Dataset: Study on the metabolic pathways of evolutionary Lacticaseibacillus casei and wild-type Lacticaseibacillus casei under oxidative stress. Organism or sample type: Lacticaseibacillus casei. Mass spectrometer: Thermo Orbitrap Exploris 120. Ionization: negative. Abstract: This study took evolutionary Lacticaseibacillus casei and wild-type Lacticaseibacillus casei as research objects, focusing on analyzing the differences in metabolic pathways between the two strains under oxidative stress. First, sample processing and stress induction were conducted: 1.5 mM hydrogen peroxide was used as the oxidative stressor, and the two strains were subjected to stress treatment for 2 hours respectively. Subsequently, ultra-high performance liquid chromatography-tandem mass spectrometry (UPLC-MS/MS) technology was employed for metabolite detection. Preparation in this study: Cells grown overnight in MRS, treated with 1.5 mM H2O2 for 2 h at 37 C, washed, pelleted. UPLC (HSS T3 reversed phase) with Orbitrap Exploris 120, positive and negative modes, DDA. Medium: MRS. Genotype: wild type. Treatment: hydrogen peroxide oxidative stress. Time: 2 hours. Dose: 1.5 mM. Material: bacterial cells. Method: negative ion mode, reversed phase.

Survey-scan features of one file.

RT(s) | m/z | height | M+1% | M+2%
231 | 690.384 | 4.6e5 | 31 | -
231 | 293.915 | 4.3e5 | - | -
231 | 538.361 | 8.0e5 | 27 | -
231 | 325.897 | 5.1e5 | - | -
231 | 228.124 | 4.3e5 | - | -
232 | 160.842 | 2.3e6 | - | -
232 | 293.127 | 4.7e5 | - | -
232 | 162.839 | 2.2e6 | - | -
232 | 271.166 | 1.8e6 | 13 | -
232 | 171.066 | 1.0e6 | 10 | -
232 | 307.143 | 6.0e5 | - | -
232 | 174.056 | 5.5e5 | - | -
232 | 455.215 | 4.5e5 | 23 | -
232 | 892.431 | 8.1e5 | 52 | 15
232 | 101.024 | 1.3e6 | - | -
232 | 665.341 | 5.5e5 | 53 | -
233 | 587.330 | 1.1e6 | 34 | -
233 | 245.093 | 1.1e6 | 17 | -
233 | 273.109 | 8.5e5 | 13 | 48
233 | 241.108 | 9.5e5 | 12 | -
233 | 193.816 | 8.4e5 | - | -
234 | 201.802 | 1.7e6 | - | -
234 | 164.035 | 7.3e5 | - | -
234 | 271.130 | 4.5e5 | 15 | -
234 | 262.072 | 4.4e5 | - | -
234 | 204.067 | 2.8e6 | 11 | -
234 | 483.246 | 1.6e6 | 25 | -
234 | 431.194 | 6.9e5 | 24 | -
234 | 257.046 | 5.9e5 | 20 | -
234 | 201.088 | 6.7e5 | 9 | -
234 | 639.315 | 6.0e5 | 42 | -
234 | 273.146 | 4.2e5 | 14 | -
235 | 342.109 | 6.9e5 | 22 | -
235 | 471.225 | 4.3e5 | 32 | -
236 | 718.367 | 8.5e5 | 41 | 9
236 | 706.331 | 4.9e5 | 38 | 11
236 | 186.114 | 1.4e6 | 9 | -
236 | 439.208 | 1.1e6 | 25 | -
236 | 244.083 | 8.8e5 | 10 | 5
237 | 669.399 | 3.2e6 | 40 | 9
237 | 354.203 | 3.0e6 | 20 | 2
237 | 390.180 | 2.0e6 | 17 | 31
237 | 508.278 | 1.9e6 | 26 | -
237 | 467.213 | 5.9e5 | 24 | -
237 | 637.227 | 4.2e5 | 35 | -
237 | 536.309 | 8.1e5 | 34 | -
237 | 451.256 | 6.3e5 | 28 | -
238 | 737.385 | 4.3e5 | 33 | -
238 | 340.188 | 1.1e6 | 18 | -
238 | 258.098 | 1.4e6 | 13 | -
239 | 269.046 | 2.1e6 | 19 | -
239 | 296.078 | 7.2e5 | 17 | -
240 | 178.051 | 1.1e6 | - | -
240 | 245.114 | 4.9e5 | 12 | -
240 | 343.213 | 4.6e5 | - | -
240 | 118.030 | 4.1e5 | - | -
240 | 186.077 | 6.0e5 | - | -
240 | 216.088 | 5.3e5 | - | -
240 | 229.062 | 9.0e5 | 13 | -
241 | 179.035 | 5.9e5 | 12 | -
241 | 231.124 | 5.2e5 | 16 | -
241 | 227.046 | 4.6e5 | - | -
241 | 517.267 | 6.3e5 | 35 | -
242 | 117.019 | 9.9e5 | - | -
242 | 122.025 | 4.2e5 | - | -
242 | 374.172 | 2.0e6 | 22 | -
243 | 144.067 | 2.9e6 | 6 | -
243 | 220.098 | 1.1e6 | 15 | -
243 | 268.932 | 6.5e5 | - | -
243 | 424.165 | 6.3e5 | 26 | 30
243 | 509.262 | 6.1e5 | 29 | -
243 | 131.035 | 5.0e5 | - | -
243 | 562.195 | 4.8e5 | 36 | -
243 | 270.929 | 4.2e5 | - | -
243 | 796.378 | 2.9e6 | 46 | 11
243 | 388.188 | 1.2e6 | 28 | 4
243 | 230.104 | 7.5e5 | 13 | -
243 | 75.009 | 3.3e6 | - | -
243 | 215.104 | 6.2e5 | 12 | -
244 | 117.019 | 9.6e5 | - | -
244 | 485.241 | 6.8e5 | 30 | -
244 | 144.046 | 2.4e6 | 9 | -
244 | 91.004 | 1.4e6 | - | -
245 | 345.228 | 1.1e6 | 24 | -
245 | 241.108 | 4.1e5 | - | -
245 | 217.018 | 5.7e5 | 6 | -
245 | 556.279 | 5.0e5 | 37 | -
246 | 243.124 | 5.1e5 | 13 | -
246 | 149.061 | 4.7e5 | - | -
246 | 271.166 | 9.2e5 | - | -
246 | 570.294 | 5.6e5 | 35 | -
247 | 745.357 | 3.0e6 | 43 | 12
248 | 156.103 | 8.5e5 | 10 | -
248 | 241.051 | 4.8e5 | 16 | -
248 | 101.024 | 1.1e6 | - | -
249 | 217.062 | 4.8e5 | 11 | -
249 | 215.033 | 5.2e5 | - | -
250 | 96.970 | 8.1e5 | - | -
250 | 417.157 | 5.3e5 | 29 | -
250 | 261.138 | 4.4e5 | - | -
250 | 507.109 | 2.6e6 | 30 | 6
250 | 117.019 | 1.1e6 | - | -
250 | 131.035 | 5.1e5 | - | -
250 | 75.009 | 3.5e6 | - | -
250 | 413.892 | 2.8e6 | 15 | 90
250 | 289.027 | 2.1e6 | 17 | 28
250 | 116.051 | 1.8e6 | - | -
250 | 178.051 | 1.7e6 | - | -
250 | 91.004 | 1.5e6 | - | -
250 | 200.129 | 1.2e6 | 10 | -
250 | 129.019 | 1.1e6 | - | -
250 | 275.129 | 8.2e5 | 15 | -
250 | 417.886 | 7.8e5 | 20 | 9
250 | 197.022 | 4.5e5 | - | -
251 | 116.929 | 1.5e6 | - | -
251 | 122.025 | 4.7e5 | - | -
251 | 302.916 | 4.6e5 | - | -
251 | 243.135 | 4.2e5 | - | -
251 | 508.278 | 6.7e5 | - | -
251 | 299.234 | 5.0e5 | - | -
252 | 397.209 | 8.7e5 | 18 | -
252 | 238.109 | 5.3e5 | - | -
253 | 283.061 | 6.5e5 | 18 | -
253 | 213.889 | 4.9e5 | - | -
253 | 234.077 | 2.4e6 | 14 | -
253 | 137.024 | 1.1e6 | 7 | -
254 | 190.087 | 7.0e5 | 17 | -
254 | 327.240 | 6.0e5 | 22 | -
254 | 200.093 | 8.9e5 | 12 | -
254 | 236.096 | 1.1e6 | 11 | 6
254 | 112.999 | 4.3e5 | - | -
255 | 207.837 | 8.5e5 | - | -
255 | 299.161 | 4.7e5 | 15 | -
255 | 138.020 | 1.9e6 | 6 | -
256 | 101.024 | 1.1e6 | - | -
256 | 234.114 | 1.5e6 | 13 | -
256 | 228.161 | 6.2e5 | 13 | -
257 | 101.024 | 1.1e6 | - | -
257 | 382.198 | 8.9e5 | 19 | -
258 | 285.146 | 5.4e5 | 14 | -
258 | 347.244 | 1.3e6 | 18 | -
258 | 514.285 | 1.1e6 | 32 | 7
258 | 664.368 | 4.2e5 | 38 | -
259 | 101.024 | 1.1e6 | - | -
259 | 205.840 | 8.8e5 | - | -
259 | 117.929 | 5.9e5 | - | -
259 | 307.073 | 2.1e6 | 17 | -
259 | 117.019 | 1.0e6 | - | -
259 | 343.049 | 9.8e5 | 17 | 31
259 | 255.822 | 9.5e5 | - | -
260 | 527.251 | 5.8e5 | 31 | -
260 | 257.046 | 1.5e6 | 13 | -
261 | 117.929 | 7.9e5 | - | -
261 | 649.357 | 4.3e5 | 36 | -
261 | 257.819 | 9.2e5 | - | -
262 | 91.004 | 1.3e6 | - | -
263 | 134.895 | 1.7e6 | - | -
263 | 327.218 | 1.5e6 | 21 | -
263 | 214.145 | 1.7e6 | 10 | -
263 | 96.970 | 7.7e5 | - | -
264 | 115.921 | 6.6e5 | - | -
264 | 267.066 | 5.9e5 | 19 | -
264 | 91.004 | 1.2e6 | 4 | -
265 | 114.934 | 5.4e5 | - | -
265 | 215.129 | 1.0e6 | 14 | -
266 | 181.087 | 5.5e5 | 11 | -
266 | 214.109 | 4.6e5 | 13 | -
266 | 144.923 | 2.9e6 | - | -
266 | 101.024 | 1.1e6 | - | -
266 | 96.970 | 6.8e5 | - | -
266 | 271.061 | 5.6e5 | 19 | -
267 | 87.009 | 3.4e6 | - | -
267 | 429.887 | 2.4e6 | 20 | 93
267 | 539.098 | 2.3e6 | 28 | 6
267 | 305.022 | 1.4e6 | 17 | 32
267 | 118.927 | 4.2e5 | - | -
268 | 248.129 | 2.3e6 | 16 | -
268 | 91.004 | 1.5e6 | - | -
268 | 129.019 | 9.1e5 | - | -
268 | 433.881 | 7.0e5 | 23 | -
268 | 144.923 | 3.3e6 | - | -
268 | 114.934 | 6.9e5 | - | -
268 | 101.934 | 8.6e5 | - | -
268 | 112.986 | 1.9e6 | - | -
268 | 112.999 | 4.9e5 | - | -
268 | 131.035 | 4.6e5 | - | -
269 | 87.009 | 3.3e6 | - | -
269 | 115.921 | 1.2e6 | - | -
269 | 118.927 | 5.1e5 | - | -
269 | 365.210 | 2.0e6 | 23 | 31
269 | 243.135 | 1.1e6 | 13 | -
269 | 397.221 | 6.0e5 | 23 | -
269 | 429.158 | 5.2e5 | 43 | 46
269 | 129.056 | 1.0e6 | - | -
269 | 327.265 | 4.2e5 | 18 | 50
270 | 88.004 | 5.1e5 | - | -
270 | 87.009 | 3.2e6 | - | -
270 | 91.004 | 1.3e6 | - | -
270 | 141.046 | 4.7e5 | - | -
271 | 115.921 | 1.2e6 | - | -
271 | 119.035 | 4.8e5 | - | -
271 | 464.302 | 1.3e6 | 29 | 6
271 | 183.005 | 6.5e5 | 8 | -
271 | 283.076 | 4.5e5 | 14 | -
272 | 355.271 | 1.1e6 | 21 | -
272 | 101.024 | 1.0e6 | - | -
272 | 251.096 | 4.4e5 | 13 | -
272 | 227.129 | 5.4e5 | 15 | -
273 | 957.507 | 6.1e5 | 49 | 19
273 | 87.009 | 3.1e6 | - | -
273 | 101.934 | 1.1e6 | - | -
274 | 327.218 | 9.9e5 | 24 | -
274 | 358.166 | 4.9e5 | 26 | -
275 | 282.114 | 7.9e5 | 26 | -
275 | 134.895 | 3.4e6 | - | -
275 | 118.927 | 7.4e5 | - | -
275 | 90.028 | 5.7e5 | - | -
275 | 977.488 | 1.8e6 | 59 | 49
275 | 112.986 | 1.7e6 | - | -
275 | 91.004 | 1.3e6 | - | -
276 | 87.009 | 3.1e6 | - | -
277 | 101.934 | 1.4e6 | - | -
277 | 91.004 | 1.3e6 | - | -
277 | 117.019 | 8.2e5 | - | -
277 | 229.145 | 8.0e5 | 17 | -
277 | 96.970 | 6.3e5 | - | -
278 | 101.934 | 1.5e6 | - | -
279 | 101.024 | 9.2e5 | - | -
279 | 96.970 | 6.7e5 | - | -
279 | 246.981 | 3.2e6 | 6 | 4
279 | 118.927 | 9.2e5 | - | -
280 | 113.024 | 6.7e5 | - | -
280 | 324.231 | 4.1e5 | - | -
280 | 375.184 | 6.6e5 | 24 | -
280 | 303.007 | 1.1e6 | 14 | 32
280 | 132.923 | 5.3e5 | - | -
281 | 257.151 | 8.6e5 | 15 | -
281 | 957.507 | 3.0e6 | 53 | 19
281 | 911.501 | 2.9e6 | 53 | 18
281 | 947.478 | 8.4e5 | 47 | 46
281 | 75.009 | 2.9e6 | - | -
281 | 115.921 | 2.0e6 | - | -
282 | 117.019 | 8.6e5 | - | -
282 | 251.129 | 4.6e5 | - | -
282 | 228.124 | 1.1e6 | 13 | -
283 | 795.454 | 2.2e6 | 43 | 14
283 | 91.004 | 1.3e6 | - | -
283 | 118.927 | 1.0e6 | - | -
283 | 262.145 | 7.5e5 | 16 | -
283 | 262.109 | 8.1e5 | 15 | -
283 | 113.024 | 6.1e5 | - | -
284 | 291.135 | 4.5e5 | - | -
284 | 118.927 | 1.0e6 | - | -
284 | 113.024 | 5.9e5 | - | -
284 | 265.051 | 5.1e5 | 17 | -
285 | 231.932 | 1.2e6 | - | -
285 | 129.019 | 8.0e5 | - | -
285 | 353.233 | 6.4e5 | 20 | -
285 | 578.137 | 4.7e5 | 57 | -
285 | 498.290 | 6.3e5 | 26 | -
285 | 340.203 | 6.0e5 | - | -
285 | 114.934 | 1.9e6 | - | -
286 | 407.280 | 6.2e5 | 28 | -
286 | 98.939 | 1.0e6 | - | -
286 | 443.257 | 5.5e5 | 32 | 38
286 | 101.934 | 2.2e6 | - | -
286 | 118.927 | 1.1e6 | - | -
286 | 765.444 | 6.9e5 | 54 | 15
286 | 88.004 | 5.0e5 | - | -
286 | 394.942 | 2.1e6 | 16 | -
286 | 321.007 | 6.4e5 | 19 | -
286 | 113.024 | 6.1e5 | - | -
286 | 369.013 | 4.4e5 | 15 | 51
286 | 289.069 | 4.3e5 | 16 | -
287 | 117.019 | 8.4e5 | 7 | -
287 | 75.009 | 2.6e6 | - | -
287 | 129.056 | 8.9e5 | - | -
287 | 118.933 | 4.4e5 | - | -
287 | 339.200 | 2.7e6 | - | -
287 | 119.035 | 5.4e5 | - | -
287 | 259.191 | 5.1e5 | - | -
288 | 304.044 | 4.1e5 | 26 | -
288 | 275.041 | 1.7e6 | - | -
288 | 192.929 | 1.1e6 | - | -
288 | 985.501 | 7.5e5 | 48 | 18
288 | 187.134 | 5.6e5 | - | -
288 | 194.924 | 4.7e5 | - | -
288 | 631.310 | 4.4e5 | - | -
288 | 87.009 | 2.8e6 | - | -
288 | 75.009 | 2.7e6 | - | -
289 | 98.939 | 1.2e6 | - | -
289 | 101.024 | 9.1e5 | - | -
289 | 335.958 | 4.6e5 | - | -
289 | 101.934 | 2.4e6 | - | -
289 | 455.242 | 8.3e5 | - | -
289 | 132.923 | 6.4e5 | - | -
289 | 214.087 | 6.1e5 | 18 | -
289 | 337.955 | 4.5e5 | - | -
290 | 311.223 | 2.9e6 | 19 | -
290 | 243.160 | 2.8e6 | 17 | -
290 | 112.999 | 4.4e5 | - | -
290 | 383.303 | 9.6e5 | 21 | -
290 | 132.923 | 6.6e5 | - | -
290 | 75.009 | 2.6e6 | - | -
291 | 193.087 | 9.7e5 | 16 | -
292 | 132.923 | 6.7e5 | - | -
292 | 98.939 | 1.1e6 | - | -
292 | 180.103 | 5.9e5 | - | -
293 | 237.113 | 9.8e5 | 16 | -
294 | 453.286 | 1.9e6 | 29 | -
294 | 407.280 | 1.3e6 | 23 | -
294 | 101.024 | 8.7e5 | - | -
295 | 129.056 | 8.5e5 | 9 | -
295 | 276.124 | 5.8e5 | 15 | -
295 | 242.140 | 8.8e5 | 17 | -
295 | 116.922 | 4.4e5 | - | -
295 | 311.169 | 3.1e6 | - | -
295 | 148.919 | 4.7e5 | - | -
296 | 309.174 | 1.1e6 | - | -
296 | 253.145 | 5.0e5 | 17 | -
297 | 117.019 | 8.0e5 | - | -
297 | 87.009 | 2.8e6 | - | -
297 | 312.172 | 6.7e5 | 11 | -
297 | 118.927 | 1.5e6 | 6 | -
297 | 177.092 | 1.3e6 | 13 | -
297 | 102.934 | 5.6e5 | - | -
297 | 241.793 | 4.3e5 | - | -
297 | 91.004 | 1.3e6 | - | -
297 | 277.770 | 8.5e5 | - | -
297 | 279.767 | 8.3e5 | - | -
298 | 437.291 | 2.3e6 | 24 | 5
298 | 132.923 | 7.8e5 | - | -
299 | 349.215 | 1.8e6 | 21 | 30
299 | 118.927 | 1.5e6 | - | -
299 | 98.939 | 1.3e6 | - | -
299 | 113.024 | 5.7e5 | - | -
299 | 413.164 | 1.1e6 | 29 | 25
299 | 128.035 | 8.5e5 | - | -
299 | 461.169 | 5.3e5 | 43 | -
299 | 381.226 | 9.0e5 | 23 | -
299 | 309.207 | 1.0e6 | 24 | -
300 | 118.933 | 4.9e5 | - | -
300 | 447.134 | 5.9e5 | - | -
300 | 329.233 | 2.5e6 | 22 | -
300 | 113.024 | 5.5e5 | - | -
301 | 448.307 | 6.5e5 | 30 | -
301 | 101.934 | 2.9e6 | - | -
301 | 485.282 | 9.2e5 | 35 | -
301 | 118.933 | 5.3e5 | - | -
301 | 633.401 | 4.3e5 | 34 | -
302 | 101.024 | 8.1e5 | - | -
302 | 129.056 | 7.0e5 | 11 | -
303 | 236.105 | 5.3e5 | - | -
303 | 75.009 | 2.3e6 | - | -
303 | 118.927 | 1.5e6 | - | -
303 | 128.035 | 7.6e5 | - | -
303 | 214.859 | 9.9e5 | - | -
304 | 217.854 | 2.2e6 | - | -
304 | 98.939 | 1.4e6 | - | -
305 | 98.939 | 1.4e6 | - | -
306 | 91.004 | 1.2e6 | - | -
307 | 511.096 | 4.2e5 | 18 | -
307 | 118.933 | 5.1e5 | - | -
307 | 101.934 | 3.3e6 | - | -
308 | 118.927 | 1.5e6 | - | -
308 | 98.939 | 1.5e6 | - | -
308 | 129.056 | 6.9e5 | - | -
308 | 75.009 | 2.2e6 | - | -
309 | 700.824 | 4.7e5 | 62 | -
309 | 118.927 | 1.5e6 | - | -
310 | 236.817 | 5.5e5 | - | -
310 | 129.056 | 7.4e5 | - | -
310 | 118.933 | 4.7e5 | - | -
311 | 327.218 | 5.9e5 | 23 | -
311 | 431.184 | 1.7e6 | 21 | -
311 | 420.250 | 3.2e6 | 21 | -
311 | 492.181 | 1.1e6 | 28 | -
311 | 374.245 | 5.8e5 | 24 | -
312 | 793.402 | 6.9e5 | 47 | 13
312 | 299.730 | 4.3e5 | - | -
312 | 923.506 | 4.4e5 | - | -
312 | 675.034 | 4.2e5 | 25 | -
312 | 309.207 | 1.6e6 | 24 | -
312 | 345.228 | 2.6e6 | 20 | 3
312 | 469.257 | 1.5e6 | - | -
312 | 700.322 | 6.4e5 | - | -
313 | 98.939 | 1.6e6 | - | -
313 | 291.197 | 5.6e5 | 22 | -
313 | 113.024 | 5.6e5 | - | -
314 | 132.923 | 8.8e5 | - | -
314 | 539.299 | 8.1e5 | - | -
315 | 645.326 | 3.0e6 | - | -
315 | 239.129 | 1.9e6 | 16 | -
315 | 381.226 | 1.1e6 | 15 | -
315 | 413.164 | 9.2e5 | 27 | 49
315 | 128.035 | 7.6e5 | - | -
315 | 87.009 | 2.3e6 | - | -
315 | 118.927 | 1.6e6 | - | -
315 | 349.215 | 1.4e6 | 21 | 30
315 | 75.009 | 2.2e6 | 3 | -
